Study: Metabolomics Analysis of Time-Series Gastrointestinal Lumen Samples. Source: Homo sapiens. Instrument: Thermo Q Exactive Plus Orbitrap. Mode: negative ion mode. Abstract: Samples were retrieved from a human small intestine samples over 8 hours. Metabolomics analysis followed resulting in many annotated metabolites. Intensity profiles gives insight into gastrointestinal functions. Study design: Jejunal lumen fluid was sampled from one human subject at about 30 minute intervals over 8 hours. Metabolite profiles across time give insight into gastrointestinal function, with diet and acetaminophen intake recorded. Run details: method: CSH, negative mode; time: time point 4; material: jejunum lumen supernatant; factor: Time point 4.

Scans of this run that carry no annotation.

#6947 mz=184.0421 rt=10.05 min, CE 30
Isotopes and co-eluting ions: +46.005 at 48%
(184.0421, 999)
(182.0277, 11)
(177.0423, 9)
(166.0318, 114)
(94.9789, 36)
(76.9684, 62)

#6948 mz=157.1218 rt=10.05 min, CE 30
(157.1219, 930)
(130.9333, 23)
(114.9328, 35)
(113.9247, 999)
(113.0955, 49)
(98.9377, 247)
(93.0524, 47)
(89.0230, 117)
(75.0072, 284)

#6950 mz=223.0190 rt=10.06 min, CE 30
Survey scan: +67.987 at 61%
(141.0520, 39)
(141.0154, 999)
(99.0050, 42)

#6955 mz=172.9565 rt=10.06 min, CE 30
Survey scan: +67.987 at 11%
(172.9565, 203)
(154.9459, 999)
(76.9684, 24)

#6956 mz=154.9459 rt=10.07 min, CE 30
(154.9459, 999)
(123.0110, 13)
(94.9783, 13)
(78.9926, 11)
(73.0277, 18)
(72.9915, 191)

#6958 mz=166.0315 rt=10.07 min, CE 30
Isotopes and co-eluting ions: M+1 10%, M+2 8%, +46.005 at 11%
(166.0329, 876)
(140.1784, 999)
(138.8439, 865)

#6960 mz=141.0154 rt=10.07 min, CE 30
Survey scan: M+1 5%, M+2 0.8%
(120.8412, 881)
(103.0510, 782)
(80.6319, 793)
(72.3544, 999)

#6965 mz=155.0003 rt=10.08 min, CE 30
(73.0281, 119)
(72.9916, 999)

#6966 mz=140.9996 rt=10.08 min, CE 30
(137.8820, 885)
(103.3121, 941)
(96.4471, 946)
(75.6902, 999)

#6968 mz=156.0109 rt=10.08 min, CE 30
(156.0110, 999)
(92.0490, 485)
(88.0030, 12)
(79.9795, 41)
(78.9719, 31)

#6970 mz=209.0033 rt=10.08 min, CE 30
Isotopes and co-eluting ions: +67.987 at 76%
(191.0539, 34)
(166.9824, 53)
(141.0157, 194)
(126.9997, 999)
(84.9893, 27)
(76.9686, 22)

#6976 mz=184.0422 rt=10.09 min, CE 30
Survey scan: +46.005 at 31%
(184.0422, 999)
(182.0271, 13)
(166.0316, 104)
(94.9790, 42)
(76.9683, 68)

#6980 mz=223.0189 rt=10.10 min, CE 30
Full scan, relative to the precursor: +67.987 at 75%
(141.0522, 34)
(141.0154, 999)
(99.0049, 35)

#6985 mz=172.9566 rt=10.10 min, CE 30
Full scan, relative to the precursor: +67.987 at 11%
(172.9565, 208)
(154.9458, 999)
(76.9685, 22)

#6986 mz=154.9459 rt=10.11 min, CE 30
(154.9459, 999)
(103.9917, 11)
(73.0277, 22)
(72.9915, 194)

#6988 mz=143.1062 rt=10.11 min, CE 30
(143.1066, 999)
(70.5653, 191)

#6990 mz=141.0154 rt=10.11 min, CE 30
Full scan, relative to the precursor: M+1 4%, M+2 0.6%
(119.1822, 999)
(94.7397, 861)
(83.6044, 852)

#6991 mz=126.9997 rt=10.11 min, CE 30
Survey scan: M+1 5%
(111.6810, 999)

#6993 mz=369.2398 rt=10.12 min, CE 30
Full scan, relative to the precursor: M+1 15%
(259.2682, 999)
(233.7442, 996)
(218.9468, 932)
(191.8397, 839)
(188.1447, 791)
(149.9594, 830)
(79.1038, 781)

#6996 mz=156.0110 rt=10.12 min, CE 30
(156.0110, 999)
(92.0490, 492)
(88.0025, 12)
(79.9797, 34)
(78.9719, 28)

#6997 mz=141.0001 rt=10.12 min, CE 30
(124.9412, 878)
(119.1584, 714)
(110.8450, 820)
(102.1096, 709)
(99.0304, 749)
(98.9012, 839)
(85.9153, 796)
(84.0209, 774)
(76.1012, 999)
(74.1085, 844)
(73.9109, 777)
(73.0312, 679)

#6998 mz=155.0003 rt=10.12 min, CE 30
(97.9741, 76)
(73.0278, 136)
(72.9915, 999)

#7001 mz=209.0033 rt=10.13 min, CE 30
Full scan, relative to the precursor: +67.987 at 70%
(191.0558, 39)
(166.9823, 37)
(141.0150, 220)
(127.0364, 87)
(126.9996, 999)
(118.1127, 23)
(94.9794, 28)
(84.9892, 48)

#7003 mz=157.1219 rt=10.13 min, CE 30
(157.1219, 999)
(113.9247, 992)
(113.0957, 28)
(111.0805, 27)
(98.9375, 213)
(93.0526, 105)
(92.9156, 24)
(89.0229, 118)
(75.0072, 363)

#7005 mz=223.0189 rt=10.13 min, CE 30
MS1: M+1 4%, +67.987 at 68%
(141.0520, 37)
(141.0154, 999)
(99.0048, 37)

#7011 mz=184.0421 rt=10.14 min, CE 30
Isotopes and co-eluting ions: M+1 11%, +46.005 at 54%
(184.0421, 999)
(182.0269, 14)
(166.0866, 10)
(166.0316, 81)
(94.9789, 37)
(84.9224, 6)
(76.9684, 57)

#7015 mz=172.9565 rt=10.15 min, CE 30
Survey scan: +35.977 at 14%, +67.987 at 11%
(172.9565, 210)
(154.9458, 999)

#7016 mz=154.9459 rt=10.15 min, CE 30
(154.9458, 999)
(150.8465, 12)
(94.9789, 13)
(79.0178, 12)
(77.9489, 12)
(73.0278, 30)
(72.9915, 182)

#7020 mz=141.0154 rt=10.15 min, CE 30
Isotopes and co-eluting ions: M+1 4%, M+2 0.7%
(121.2003, 999)

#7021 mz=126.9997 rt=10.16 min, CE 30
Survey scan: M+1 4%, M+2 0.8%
(104.4794, 999)
(98.1053, 952)

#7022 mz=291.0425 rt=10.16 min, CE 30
(232.9230, 40)
(141.0153, 399)
(127.0357, 25)
(126.9997, 999)

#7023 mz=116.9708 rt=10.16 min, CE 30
(99.9242, 999)
(86.3115, 613)
(75.3555, 640)
(70.7133, 694)

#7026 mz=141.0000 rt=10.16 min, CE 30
(108.2734, 999)
(89.0060, 946)
(73.8088, 941)

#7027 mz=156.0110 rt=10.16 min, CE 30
(156.0109, 999)
(92.0489, 442)
(79.9796, 35)
(78.9717, 19)

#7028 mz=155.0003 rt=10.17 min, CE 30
(96.9586, 68)
(94.9785, 73)
(74.0026, 62)
(73.0277, 110)
(72.9915, 999)

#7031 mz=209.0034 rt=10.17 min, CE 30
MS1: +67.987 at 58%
(191.0549, 36)
(166.9826, 47)
(141.0156, 217)
(127.0363, 28)
(126.9997, 999)
(100.0545, 20)
(84.9891, 28)
(76.9685, 27)

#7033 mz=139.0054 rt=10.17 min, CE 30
(139.0056, 360)
(116.2938, 63)
(96.9586, 999)
(95.8153, 63)
(89.1959, 68)

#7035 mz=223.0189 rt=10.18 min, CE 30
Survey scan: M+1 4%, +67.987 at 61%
(141.0514, 44)
(141.0153, 999)
(99.0050, 43)

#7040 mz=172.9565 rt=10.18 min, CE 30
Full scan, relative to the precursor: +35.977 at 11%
(172.9564, 201)
(154.9458, 999)
(76.9683, 23)

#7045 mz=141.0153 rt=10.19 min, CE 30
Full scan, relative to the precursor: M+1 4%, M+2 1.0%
(121.5299, 923)
(120.7742, 999)
(116.4177, 882)
(101.8616, 891)

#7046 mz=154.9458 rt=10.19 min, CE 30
(154.9458, 999)
(119.3828, 11)
(73.0279, 25)
(72.9915, 194)
(71.4500, 12)

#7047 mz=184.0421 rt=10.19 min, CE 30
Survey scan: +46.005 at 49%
(184.0421, 999)
(182.0272, 8)
(180.8416, 8)
(166.0315, 92)
(94.9790, 55)
(78.9846, 10)
(76.9684, 53)

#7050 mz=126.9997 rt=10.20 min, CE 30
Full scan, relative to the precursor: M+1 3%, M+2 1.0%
(120.9449, 734)
(120.8341, 798)
(118.0480, 728)
(107.1307, 767)
(100.0978, 808)
(97.9624, 663)
(93.8646, 801)
(84.9875, 999)
(78.9251, 658)
(75.0738, 749)

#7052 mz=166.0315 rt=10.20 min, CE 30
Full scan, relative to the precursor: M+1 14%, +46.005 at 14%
(155.9148, 939)
(152.8314, 841)
(144.2499, 999)
(86.2238, 930)
(77.1263, 826)
(76.6607, 987)

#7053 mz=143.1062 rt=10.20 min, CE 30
(143.1061, 999)
(136.0555, 170)
(130.1686, 149)

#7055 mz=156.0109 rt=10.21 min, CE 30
(156.0110, 999)
(92.0490, 478)
(79.9795, 30)
(78.9718, 14)

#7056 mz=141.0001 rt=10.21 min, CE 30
(127.0099, 999)
(126.0861, 946)
(87.4916, 989)
(72.3591, 898)

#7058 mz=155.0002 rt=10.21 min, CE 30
(106.0300, 64)
(73.0279, 64)
(72.9915, 999)

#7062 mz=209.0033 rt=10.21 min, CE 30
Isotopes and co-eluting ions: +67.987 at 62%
(200.1128, 46)
(166.9828, 48)
(141.0154, 190)
(127.0359, 21)
(126.9997, 999)
(111.1352, 21)
(84.9890, 24)
(76.9685, 39)

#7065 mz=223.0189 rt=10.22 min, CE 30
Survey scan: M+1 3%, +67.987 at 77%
(141.0517, 27)
(141.0154, 999)
(99.0052, 41)

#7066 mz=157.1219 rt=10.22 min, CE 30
(157.1219, 922)
(114.9327, 23)
(113.9247, 999)
(113.0957, 83)
(112.9207, 22)
(98.9374, 216)
(93.0523, 119)
(89.0229, 103)
(75.0072, 267)

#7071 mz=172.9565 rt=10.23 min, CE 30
(172.9565, 201)
(154.9459, 999)

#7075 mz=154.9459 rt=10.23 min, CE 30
(154.9460, 999)
(152.0031, 12)
(73.0279, 48)
(72.9915, 171)

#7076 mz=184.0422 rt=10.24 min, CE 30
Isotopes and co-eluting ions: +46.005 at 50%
(184.0421, 999)
(182.0263, 17)
(176.9859, 9)
(166.0317, 104)
(98.8853, 8)
(94.9790, 17)
(76.9686, 64)

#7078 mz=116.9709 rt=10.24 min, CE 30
(107.9473, 442)
(99.9242, 999)

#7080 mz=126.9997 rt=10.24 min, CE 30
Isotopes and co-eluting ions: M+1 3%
(119.6319, 836)
(72.1052, 999)

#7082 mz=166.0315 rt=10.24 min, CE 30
(148.0214, 999)
(84.2516, 675)
(76.9686, 681)

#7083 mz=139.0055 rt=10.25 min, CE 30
(139.0059, 245)
(108.5191, 37)
(106.4115, 43)
(96.9585, 999)
(85.0695, 37)

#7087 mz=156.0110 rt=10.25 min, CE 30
(156.0109, 999)
(92.0490, 479)
(79.9796, 26)
(78.9717, 15)

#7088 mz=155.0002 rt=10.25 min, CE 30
(103.9691, 67)
(96.8745, 59)
(73.0279, 117)
(72.9916, 999)

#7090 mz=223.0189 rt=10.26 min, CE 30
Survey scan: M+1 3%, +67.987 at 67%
(141.0520, 28)
(141.0154, 999)
(99.0049, 47)

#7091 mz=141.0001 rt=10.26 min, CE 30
(127.1390, 999)
(123.3597, 971)

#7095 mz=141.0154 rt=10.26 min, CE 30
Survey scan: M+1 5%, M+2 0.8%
(110.4130, 999)
(81.0446, 879)

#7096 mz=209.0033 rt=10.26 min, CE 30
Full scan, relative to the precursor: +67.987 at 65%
(191.0545, 24)
(166.9823, 33)
(141.0156, 222)
(127.0361, 35)
(126.9997, 999)
(99.0053, 24)
(94.9796, 26)
(84.9891, 78)
(76.9681, 22)

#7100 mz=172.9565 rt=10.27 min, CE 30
(172.9565, 202)
(154.9458, 999)

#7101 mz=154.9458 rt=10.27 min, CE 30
(154.9459, 999)
(128.4977, 14)
(85.3662, 16)
(74.6639, 14)
(73.0279, 26)
(72.9915, 180)

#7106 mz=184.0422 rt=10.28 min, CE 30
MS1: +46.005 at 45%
(184.0421, 999)
(182.0266, 15)
(179.8167, 8)
(166.0315, 107)
(109.0576, 8)
(99.9281, 8)
(94.9790, 32)
(76.9685, 52)

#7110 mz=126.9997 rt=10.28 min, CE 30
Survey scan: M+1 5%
(85.9745, 999)
(83.8151, 890)
(75.8413, 827)
(73.1293, 933)

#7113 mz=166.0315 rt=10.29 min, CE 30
(166.0341, 977)
(148.0208, 999)
(85.0773, 905)

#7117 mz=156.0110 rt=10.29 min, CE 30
(156.0110, 999)
(92.0490, 470)
(79.9795, 31)
(78.9720, 30)

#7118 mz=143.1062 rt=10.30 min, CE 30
(143.1064, 999)
(129.1357, 200)
(74.6694, 160)

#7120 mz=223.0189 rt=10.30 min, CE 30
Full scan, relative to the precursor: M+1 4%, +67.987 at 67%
(141.0511, 39)
(141.0154, 999)
(99.0047, 37)

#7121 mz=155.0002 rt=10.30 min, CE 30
(146.8141, 77)
(73.0277, 107)
(72.9915, 999)

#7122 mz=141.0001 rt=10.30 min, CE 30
(79.2152, 999)
(77.1800, 877)

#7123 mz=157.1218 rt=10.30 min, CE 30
(157.1218, 999)
(114.9327, 31)
(114.8488, 21)
(113.9246, 994)
(98.9376, 243)
(93.0523, 91)
(89.0229, 108)
(75.0072, 339)

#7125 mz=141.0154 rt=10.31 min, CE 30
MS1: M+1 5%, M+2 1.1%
(109.3997, 999)
(95.5910, 884)
(73.9068, 869)

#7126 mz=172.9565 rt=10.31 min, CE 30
(172.9565, 205)
(154.9458, 999)

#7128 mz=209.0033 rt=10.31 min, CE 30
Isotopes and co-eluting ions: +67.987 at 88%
(191.0561, 30)
(166.9818, 26)
(141.0150, 207)
(127.0365, 38)
(126.9997, 999)
(99.0042, 34)
(94.9790, 21)
(92.0378, 22)
(84.9892, 33)

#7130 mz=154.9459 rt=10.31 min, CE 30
(154.9458, 999)
(82.9614, 11)
(73.0278, 20)
(72.9915, 167)

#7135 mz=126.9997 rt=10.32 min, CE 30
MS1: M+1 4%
(101.4140, 999)

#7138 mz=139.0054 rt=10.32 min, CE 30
(139.0054, 320)
(96.9586, 999)

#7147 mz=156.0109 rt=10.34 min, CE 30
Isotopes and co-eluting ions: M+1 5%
(156.0109, 999)
(92.0490, 511)
(79.9796, 13)
(78.9719, 14)

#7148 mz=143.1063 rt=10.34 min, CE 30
(143.1067, 999)
(143.0238, 782)

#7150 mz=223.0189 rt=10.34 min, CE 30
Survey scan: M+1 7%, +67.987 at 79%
(141.0524, 37)
(141.0154, 999)
(99.0046, 40)

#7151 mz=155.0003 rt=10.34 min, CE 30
(84.6749, 65)
(73.0279, 72)
(72.9915, 999)

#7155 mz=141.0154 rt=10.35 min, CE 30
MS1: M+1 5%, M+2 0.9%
(127.1092, 958)
(118.1191, 819)
(104.0375, 787)
(102.9616, 859)
(94.0928, 936)
(89.9948, 923)
(84.0987, 877)
(82.9141, 813)
(80.9865, 999)
(80.8768, 858)
(80.0806, 967)
(80.0332, 878)
(70.9395, 883)

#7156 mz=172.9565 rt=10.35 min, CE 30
(172.9565, 201)
(154.9458, 999)
(76.9685, 22)

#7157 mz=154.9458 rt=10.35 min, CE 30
(154.9459, 999)
(135.8911, 15)
(73.0278, 36)
(72.9915, 179)

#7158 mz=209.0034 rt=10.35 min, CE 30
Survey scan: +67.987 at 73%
(191.0551, 35)
(141.0158, 244)
(127.0364, 36)
(126.9997, 999)
(99.0050, 38)
(94.9780, 22)
(84.9896, 36)
(76.9686, 46)

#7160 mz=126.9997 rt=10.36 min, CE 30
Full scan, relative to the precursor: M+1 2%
(124.0964, 999)
(118.8461, 918)
(109.1442, 863)
(93.0538, 807)
(82.9085, 806)
(77.9836, 820)
(77.9347, 909)
(75.0735, 885)
(70.0977, 766)

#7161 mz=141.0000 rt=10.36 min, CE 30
(81.9609, 999)
